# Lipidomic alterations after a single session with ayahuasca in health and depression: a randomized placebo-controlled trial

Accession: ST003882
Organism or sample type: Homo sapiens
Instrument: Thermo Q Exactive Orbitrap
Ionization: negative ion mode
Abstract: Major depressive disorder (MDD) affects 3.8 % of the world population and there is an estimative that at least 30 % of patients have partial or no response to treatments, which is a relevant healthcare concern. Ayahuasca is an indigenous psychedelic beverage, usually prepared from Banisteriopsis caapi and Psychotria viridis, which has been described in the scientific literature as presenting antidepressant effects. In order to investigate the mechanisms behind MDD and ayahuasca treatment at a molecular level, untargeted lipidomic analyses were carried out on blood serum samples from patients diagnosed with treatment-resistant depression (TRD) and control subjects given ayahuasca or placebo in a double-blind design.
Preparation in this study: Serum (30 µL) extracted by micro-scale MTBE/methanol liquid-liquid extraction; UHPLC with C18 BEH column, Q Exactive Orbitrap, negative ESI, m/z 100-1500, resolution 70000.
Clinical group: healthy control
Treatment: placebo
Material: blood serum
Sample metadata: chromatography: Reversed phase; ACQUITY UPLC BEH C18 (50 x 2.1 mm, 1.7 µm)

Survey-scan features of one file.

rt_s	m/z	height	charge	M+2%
234	125.900	1.5e5	-	-
236	373.897	3.7e5	-	-
236	256.958	1.1e5	-	-
237	274.879	1.1e5	-	-
238	512.838	9.9e4	-	-
239	140.972	1.4e5	-	-
239	332.884	1.3e5	-	-
240	315.927	5.1e5	-	-
240	470.885	1.4e5	-	-
242	146.974	9.2e4	-	-
242	141.012	2.6e5	-	-
243	490.873	9.3e4	-	-
244	364.928	1.7e5	-	-
247	190.894	2.5e5	-	-
247	165.019	1.0e5	-	-
248	329.161	9.5e4	-	-
249	600.330	1.4e5	-	-
249	494.828	9.3e4	-	-
249	217.018	1.4e5	-	-
250	156.951	1.1e5	-	-
251	140.973	1.1e5	-	-
252	125.900	1.4e5	-	-
252	376.891	1.1e5	-	-
252	300.080	1.0e5	-	-
252	410.162	9.6e4	-	-
253	376.943	9.6e4	-	-
254	216.989	1.4e5	-	-
254	468.837	9.4e4	-	-
255	547.863	9.7e4	-	-
255	457.998	9.5e4	-	-
257	229.044	9.9e4	-	-
257	148.970	3.9e5	-	-
257	467.312	3.8e5	-	-
259	331.264	1.0e5	-	-
260	141.011	2.5e5	-	-
260	125.900	1.4e5	-	-
261	216.917	1.5e5	-	-
262	439.237	2.2e5	-	-
262	224.023	1.2e5	-	-
263	307.993	2.6e5	-	-
264	217.090	1.2e5	-	-
264	129.019	9.9e4	-	-
265	452.278	2.2e5	-	-
266	381.032	9.7e4	-	-
267	146.960	1.9e5	-	-
267	141.024	1.3e5	-	-
267	217.018	1.3e5	-	-
268	141.011	2.6e5	-	-
268	216.916	1.2e5	-	-
268	161.045	9.3e4	-	-
268	347.878	9.3e4	-	-
268	130.992	2.1e5	-	-
269	216.918	1.4e5	-	-
270	200.174	1.2e5	-	-
270	595.494	3.0e5	-	-
270	145.098	1.3e5	-	-
270	175.097	1.0e5	-	-
271	217.013	3.0e5	-	-
271	246.994	1.0e5	-	-
271	576.330	9.6e4	-	-
272	410.162	1.0e5	-	-
273	146.971	1.7e5	-	-
273	141.063	1.1e5	-	-
273	345.155	9.5e4	-	-
274	318.037	9.6e4	-	-
276	216.989	1.3e5	-	-
276	596.497	1.2e5	-	-
277	418.913	9.9e4	-	-
278	229.144	9.4e4	-	-
279	141.023	2.9e5	-	-
279	478.293	1.9e5	-	-
280	413.290	1.1e5	-	-
280	216.994	2.8e5	-	-
281	140.972	1.4e5	-	-
281	564.344	1.3e5	-	-
282	375.275	1.4e5	-	-
282	113.061	1.1e5	-	-
283	217.014	3.0e5	-	-
284	307.264	2.1e5	-	-
285	217.088	1.3e5	-	-
285	111.020	9.5e4	-	-
286	141.061	1.5e5	-	-
286	339.290	1.2e5	-	-
286	141.011	3.0e5	-	-
286	146.961	1.9e5	-	-
286	142.910	1.2e5	-	-
286	140.974	1.0e5	-	-
287	140.913	1.5e5	-	-
287	602.347	1.5e5	-	-
287	387.203	1.1e5	-	-
288	271.228	1.0e5	-	-
288	216.919	1.3e5	-	-
289	217.013	2.9e5	-	-
289	490.873	1.1e5	-	-
290	175.097	1.2e5	-	-
291	146.960	1.8e5	-	-
291	526.315	1.6e5	-	-
291	327.254	9.6e4	-	-
294	626.346	3.2e5	1	-
294	817.579	2.1e5	-	-
